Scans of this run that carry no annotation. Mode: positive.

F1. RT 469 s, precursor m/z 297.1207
m/z	Relative intensity (%)
83.049	100
121.066	14
79.054	13
69.034	9
81.071	7
163.038	7
85.067	7
109.065	6
71.032	6
95.085	5
137.058	5
135.144	5
125.094	5
149.062	5
181.050	5
105.075	5

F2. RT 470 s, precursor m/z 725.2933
m/z	Relative intensity (%)
207.067	100
321.096	71
167.035	65
339.111	42
207.139	22
97.029	19
322.097	18
341.139	11
275.092	10
168.034	9
303.080	7
208.066	7
340.107	6
369.121	6
385.109	6
396.257	5
122.108	5
155.067	5
208.149	5
321.198	5
248.112	5
342.138	4

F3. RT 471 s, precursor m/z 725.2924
m/z	Relative intensity (%)
207.065	100
321.096	78
167.035	69
339.109	30
97.027	24
322.099	19
275.091	15
207.142	14
341.135	9
208.071	8
303.086	8
340.107	8
168.034	7
189.126	5
155.070	4
311.150	4
323.120	3
225.148	3
208.141	3
247.096	3
276.091	3
98.034	3
370.151	3
545.250	3
304.086	2
181.055	2
369.123	2
297.906	2
341.080	2
491.219	2

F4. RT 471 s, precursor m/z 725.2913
m/z	Relative intensity (%)
207.066	100
321.097	87
167.035	78
339.108	31
97.029	25
207.137	17
275.090	16
322.104	12
208.067	12
340.112	8
303.088	8
168.037	7
341.130	7
341.175	5
208.138	4
155.072	4
225.145	3
491.202	3
276.099	3
149.099	2
175.051	2
369.132	2
339.244	2

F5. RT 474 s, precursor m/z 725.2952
m/z	Relative intensity (%)
321.098	100
207.066	96
167.034	92
339.109	41
97.028	25
207.135	22
322.105	18
275.094	18
208.069	14
303.087	10
340.112	7
168.038	6
208.140	4
369.117	3
225.154	3
304.093	3
341.137	3
323.097	3
189.158	2
123.051	2
491.212	2
276.085	2
93.028	2
169.037	2
370.116	2
501.170	2
707.348	2

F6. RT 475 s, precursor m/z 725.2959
m/z	Relative intensity (%)
207.066	100
321.097	86
167.034	69
339.111	37
207.136	27
97.028	26
322.105	16
208.068	13
275.089	9
168.038	9
303.080	8
340.119	7
341.142	6
155.069	4
369.117	4
276.090	4
208.144	4
149.024	3
175.041	3
135.125	3
209.067	2
491.232	2
225.144	2
395.191	2

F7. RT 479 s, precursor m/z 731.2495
m/z	Relative intensity (%)
207.067	100
731.246	54
427.099	53
713.240	23
369.115	21
695.218	18
445.110	15
208.070	15
696.244	13
677.221	12
714.240	12
428.106	12
409.106	12
225.074	12
149.096	11
714.312	8
575.199	8
659.195	7
351.108	7
696.340	5
137.058	5
163.077	5
678.234	5
714.137	5
167.105	5
647.204	5
629.198	5
664.223	5
410.095	4
355.080	4
379.069	4
417.336	4
362.102	4
576.221	4
648.222	4
641.203	4

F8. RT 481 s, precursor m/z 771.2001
m/z	Relative intensity (%)
207.065	100
427.104	57
409.086	20
445.116	20
735.192	16
753.208	14
428.105	14
754.206	14
208.072	13
753.301	10
718.169	10
682.221	10
736.156	8
511.109	7
511.152	7
475.149	7
687.170	6
321.265	6
355.090	6
179.069	6
633.251	6
633.145	5
687.245	5
705.263	5
687.453	5
699.203	5
529.130	5
717.173	5
755.226	5
429.081	4

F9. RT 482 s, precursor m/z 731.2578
m/z	Relative intensity (%)
207.066	100
369.118	19
427.101	19
731.254	16
208.071	9
225.075	8
695.238	7
713.243	7
677.238	6
445.119	6
659.209	5
409.096	5
428.111	4
149.095	4
696.251	4
714.264	4
327.158	3
370.127	3
137.060	3
678.233	3
351.106	3
379.080	2
355.088	2
641.208	2

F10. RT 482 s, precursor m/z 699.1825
m/z	Relative intensity (%)
331.082	100
207.064	44
332.082	29
369.131	8
208.064	6
79.071	6
330.970	4

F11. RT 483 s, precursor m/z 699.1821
m/z	Relative intensity (%)
331.082	100
207.065	38
332.088	22
699.186	9
333.080	6
369.135	6
209.075	4
493.123	4

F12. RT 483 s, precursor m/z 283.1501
m/z	Relative intensity (%)
83.049	100
121.064	21
149.060	20
95.015	11
93.070	8
84.052	7
111.007	6
135.084	5
135.117	5
125.059	5
79.055	5
107.051	5
91.052	4
163.075	4
107.086	4
122.065	4
167.074	4
83.010	3
119.047	3
85.063	3
103.061	3
126.059	3
189.092	3
183.121	3
145.061	3
77.037	3
139.040	3
109.112	2
131.048	2
177.086	2
105.068	2
118.070	2
163.110	2
117.070	2
97.064	2

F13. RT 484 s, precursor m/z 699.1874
m/z	Relative intensity (%)
331.083	100
207.064	33
332.078	17
699.186	5
369.117	4
351.110	4
333.088	4
208.084	3
225.087	3
177.054	3
294.717	2

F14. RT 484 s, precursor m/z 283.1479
m/z	Relative intensity (%)
83.049	100
121.066	20
149.060	18
95.010	13
163.073	10
125.055	7
81.070	5
84.052	5
150.063	5
91.055	4
85.067	4
163.115	4
107.049	4
139.044	3
93.072	3
135.082	3
97.064	3
95.087	3
161.094	3
153.091	3
131.086	3
111.082	3
119.055	2
79.050	2
83.013	2
139.073	2
135.118	2

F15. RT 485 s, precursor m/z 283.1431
m/z	Relative intensity (%)
83.049	100
121.063	26
149.059	16
93.071	10
95.014	10
107.054	10
125.062	8
163.074	8
84.051	5
91.058	4
181.083	4
125.095	4
135.074	3
119.047	3
147.081	3
117.072	3
83.016	3
77.037	3
145.063	2

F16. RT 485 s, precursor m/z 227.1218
m/z	Relative intensity (%)
83.048	100
125.057	25
81.072	18
95.012	12
97.065	11
79.052	9
147.119	6
69.068	5
145.101	5
173.093	5
95.093	4
105.067	4
163.107	4

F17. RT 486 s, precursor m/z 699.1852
m/z	Relative intensity (%)
331.081	100
207.067	46
332.084	33
177.055	17
208.070	10
467.670	7
339.099	6
205.085	6
333.105	5
369.126	5
361.132	5
642.237	5

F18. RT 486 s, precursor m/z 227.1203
m/z	Relative intensity (%)
83.049	100
125.058	12
81.071	12
79.054	10
97.066	7
84.052	6
119.084	6
67.054	4
145.110	4
131.082	2
126.066	2

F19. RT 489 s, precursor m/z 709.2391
m/z	Relative intensity (%)
207.064	100
137.060	21
208.072	20
311.126	14
175.080	10
323.135	9
369.119	9
354.192	6
175.045	5
175.130	5
161.059	5
324.128	4
312.172	4
291.138	4
351.113	4
539.191	4
312.119	4
207.131	4
341.132	4
279.117	4

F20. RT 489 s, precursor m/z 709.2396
m/z	Relative intensity (%)
207.067	100
311.127	16
137.058	13
208.068	11
291.103	11
369.127	9
323.126	9
175.071	6
351.099	6
175.038	5
433.177	5
308.979	4
341.139	4
358.713	4
370.114	4
393.727	4
167.049	4
230.119	4

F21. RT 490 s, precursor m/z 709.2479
m/z	Relative intensity (%)
207.067	100
137.060	18
351.107	14
208.067	13
369.122	13
175.034	11
311.124	11
323.124	9
311.179	8
175.079	7
324.163	7
481.187	5
147.043	5

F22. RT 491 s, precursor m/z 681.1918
m/z	Relative intensity (%)
207.067	100
383.100	13
527.136	12
208.070	12
351.111	9
277.076	7
207.128	7
435.098	6
181.043	4
435.172	4
528.152	4
457.167	3
525.638	3

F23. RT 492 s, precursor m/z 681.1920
m/z	Relative intensity (%)
207.065	100
383.095	17
208.069	11
351.109	10
527.142	9
435.080	6
175.031	5
277.069	5
457.113	5
528.152	4
371.174	3
384.096	3
435.192	3
407.091	3
437.214	3
186.091	2
372.115	2
436.080	2

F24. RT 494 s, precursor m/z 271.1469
m/z	Relative intensity (%)
83.048	100
125.059	35
151.075	34
81.069	33
133.065	31
99.007	29
95.087	28
105.070	28
135.117	26
107.085	23
137.131	23
121.103	20
79.054	17
123.084	17
137.060	14
71.014	13
93.069	12
163.111	9
171.119	8
97.064	8
69.068	8
84.055	7
119.084	7
145.100	7
217.116	7
91.053	6
96.089	6
109.066	6
83.092	6
99.083	6
149.091	6
189.125	6
67.057	6
89.023	5
199.114	5
82.072	5

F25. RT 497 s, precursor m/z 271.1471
m/z	Relative intensity (%)
83.049	100
151.075	62
81.069	58
125.059	55
99.007	45
135.118	37
93.070	32
137.130	32
95.087	32
133.067	29
107.086	28
79.053	27
105.070	26
123.080	25
71.014	24
137.060	24
121.101	21
109.064	11
97.065	11
171.116	10
107.050	10
152.078	10
109.102	9
89.027	9
139.075	7
138.062	7
163.110	7
189.127	7
181.112	7
155.097	6
217.118	6
155.071	6
119.085	6
131.084	6
67.055	6
153.130	5

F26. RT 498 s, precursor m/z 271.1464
m/z	Relative intensity (%)
83.048	100
125.059	64
151.075	58
81.070	48
95.086	40
99.009	35
123.080	33
137.057	32
135.116	32
133.068	31
107.088	26
105.070	25
137.133	23
79.055	21
71.012	20
121.100	20
97.065	19
93.073	14
89.020	13
163.108	13
107.049	11
109.027	10
147.124	9
91.054	8
109.065	8
157.100	7
152.077	7
69.070	6
145.099	6
96.087	6
149.096	6
84.054	6
67.053	5
131.086	5
179.067	5
108.094	5

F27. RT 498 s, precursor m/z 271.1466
m/z	Relative intensity (%)
83.049	100
81.071	67
125.059	65
151.074	55
123.082	42
95.086	39
71.011	39
93.072	33
105.071	32
137.061	28
135.117	27
99.009	25
133.064	24
107.086	23
89.022	20
79.054	20
121.100	18
109.064	18
171.115	17
137.132	12
84.053	12
99.081	11
179.068	10
97.065	10
235.132	9
67.055	9
91.054	9
145.104	8
153.132	8
157.097	8
69.070	8
139.071	7
163.147	7
163.109	6
147.119	6
217.126	6

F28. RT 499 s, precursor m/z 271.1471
m/z	Relative intensity (%)
83.049	100
125.060	59
99.007	49
81.070	48
151.074	48
95.086	38
137.061	37
135.118	33
133.066	31
79.053	30
123.081	26
137.133	22
71.012	18
107.088	18
105.069	18
121.104	16
97.063	14
109.065	14
93.070	13
84.052	13
163.113	11
91.053	11
161.061	10
171.116	9
138.062	8
235.119	8
161.131	8
147.082	8
217.137	8
136.118	7
156.095	7
153.143	7
157.102	7
89.024	7
107.050	7
82.071	6

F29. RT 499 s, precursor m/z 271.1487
m/z	Relative intensity (%)
83.048	100
81.070	76
125.059	70
99.006	66
151.075	53
135.119	44
123.081	43
107.086	39
95.086	38
71.011	36
105.069	30
93.071	29
137.060	29
133.065	29
109.065	22
137.133	22
97.065	21
79.054	20
121.100	18
109.031	14
107.049	13
163.114	11
89.019	10
69.069	10
91.053	9
161.057	9
147.082	9
155.070	8
109.099	8
117.013	8
126.061	7
119.084	7
169.095	7
136.115	7
147.112	7
157.101	7

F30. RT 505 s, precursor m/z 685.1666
m/z	Relative intensity (%)
207.066	100
369.113	24
208.067	14
317.066	12
351.116	10
175.035	7
370.118	5
318.079	5
311.169	4
309.098	3
351.225	3

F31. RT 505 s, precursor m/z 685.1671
m/z	Relative intensity (%)
207.064	100
369.114	18
317.071	15
208.068	12
351.105	9
370.123	3
175.041	3
318.065	2
295.248	2

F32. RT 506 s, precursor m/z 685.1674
m/z	Relative intensity (%)
207.066	100
317.066	15
208.071	14
369.119	14
351.109	8
318.071	5
175.038	5
352.114	3
113.085	3
370.130	3
287.109	2
371.117	2

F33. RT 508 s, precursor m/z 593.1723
m/z	Relative intensity (%)
299.092	100
207.065	49
300.091	22
369.118	10
208.067	9
177.053	4
370.128	4
225.096	4
115.061	3
105.016	3

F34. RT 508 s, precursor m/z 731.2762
m/z	Relative intensity (%)
207.066	100
369.122	19
225.077	15
208.070	12
327.153	5
209.077	5
175.040	4
310.114	3
370.117	3
137.058	3
351.110	3

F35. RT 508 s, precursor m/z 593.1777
m/z	Relative intensity (%)
299.092	100
207.064	26
300.091	19
208.067	9
369.118	6
231.168	3
73.033	3
133.042	3
301.101	3
225.160	2

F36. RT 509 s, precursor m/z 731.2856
m/z	Relative intensity (%)
207.066	100
369.117	19
225.074	15
208.072	10
370.127	4
209.079	3
137.058	3
327.168	3
226.078	3
328.160	2
351.109	2

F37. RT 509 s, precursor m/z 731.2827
m/z	Relative intensity (%)
207.065	100
369.120	22
225.075	16
208.069	11
327.163	7
175.044	4
370.120	4
119.050	4
137.056	4
209.078	3
345.172	2
226.083	2

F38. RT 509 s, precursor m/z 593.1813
m/z	Relative intensity (%)
299.093	100
207.066	16
300.091	15
369.110	4
120.868	3
301.098	3
115.035	3
137.101	3
529.961	3

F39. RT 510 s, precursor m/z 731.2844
m/z	Relative intensity (%)
207.065	100
369.116	20
208.070	16
225.076	16
370.119	9
327.156	6
295.139	4
137.061	4
209.074	3
328.156	3
175.103	3
351.101	3
361.092	2
388.323	2

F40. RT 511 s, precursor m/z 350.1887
m/z	Relative intensity (%)
230.117	100
83.049	95
276.121	43
248.126	43
232.137	41
119.086	34
202.124	24
231.122	16
125.059	16
86.060	14
204.135	13
183.116	11
81.069	11
277.131	11
178.048	10
250.175	10
249.134	9
250.138	9
150.064	8
332.186	8
314.181	8
258.110	7
147.079	7
233.136	7
117.068	6
84.053	6
164.108	6
304.239	5
98.059	5
188.142	4
135.114	4
87.046	4
203.122	4
229.113	4
96.042	4
201.132	4

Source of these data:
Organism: Eremophila latrobei
Instrument: micrOTOF-Q II
Preparation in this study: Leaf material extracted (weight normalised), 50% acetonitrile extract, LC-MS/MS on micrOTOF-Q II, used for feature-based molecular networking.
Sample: setting: eremean; material: leaf extract; phylogenetic clade: h10
Data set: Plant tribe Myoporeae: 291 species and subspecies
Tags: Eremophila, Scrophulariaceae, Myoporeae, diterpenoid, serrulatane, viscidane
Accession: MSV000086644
